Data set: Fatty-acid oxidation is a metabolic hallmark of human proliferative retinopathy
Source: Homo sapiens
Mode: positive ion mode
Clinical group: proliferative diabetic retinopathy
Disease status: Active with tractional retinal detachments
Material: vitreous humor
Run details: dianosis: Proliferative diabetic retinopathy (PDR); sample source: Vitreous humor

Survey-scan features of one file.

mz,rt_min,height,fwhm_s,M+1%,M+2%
113.107,10.53,2.7e5,9,6,-
83.060,10.54,4.1e5,2,-,-
125.986,10.59,1.7e6,3,-,-
217.107,10.60,6.9e5,6,-,-
287.244,10.60,3.7e5,6,15,-
84.960,10.63,4.2e5,10,-,-
141.000,10.70,9.8e5,53,-,-
217.107,10.70,7.3e5,6,-,-
114.091,10.73,7.5e5,23,-,-
149.023,10.74,6.5e5,20,-,-
84.960,10.74,4.3e5,9,-,-
125.986,10.74,1.7e6,10,-,-
159.149,10.76,1.1e6,6,8,-
260.197,10.78,5.6e5,6,12,-
83.060,10.81,4.2e5,230,-,-
125.986,10.84,1.6e6,12,-,-
217.107,10.84,6.8e5,12,-,-
149.023,10.85,6.1e5,7,-,-
100.076,10.86,4.2e5,58,-,-
167.013,10.93,9.6e5,114,-,-
246.181,10.95,7.8e5,5,12,-
84.960,10.98,4.1e5,5,-,-
125.986,11.00,1.6e6,4,-,-
184.108,11.03,2.2e5,9,11,-
217.107,11.05,8.0e5,5,-,-
149.023,11.05,7.1e5,25,-,-
125.986,11.08,1.6e6,9,-,-
182.985,11.09,5.6e5,36,-,-
217.107,11.10,8.0e5,6,-,-
114.091,11.10,7.5e5,32,-,-
84.960,11.11,3.9e5,7,-,-
217.107,11.18,7.0e5,5,-,-
125.986,11.22,1.6e6,4,-,-
144.982,11.24,6.9e5,30,-,-
125.986,11.27,1.5e6,8,-,-
129.102,11.31,2.7e5,7,8,-
118.065,11.37,6.8e5,54,-,-
141.959,11.38,5.9e5,75,-,-
141.000,11.39,1.0e6,68,-,-
130.086,11.39,5.3e5,7,7,-
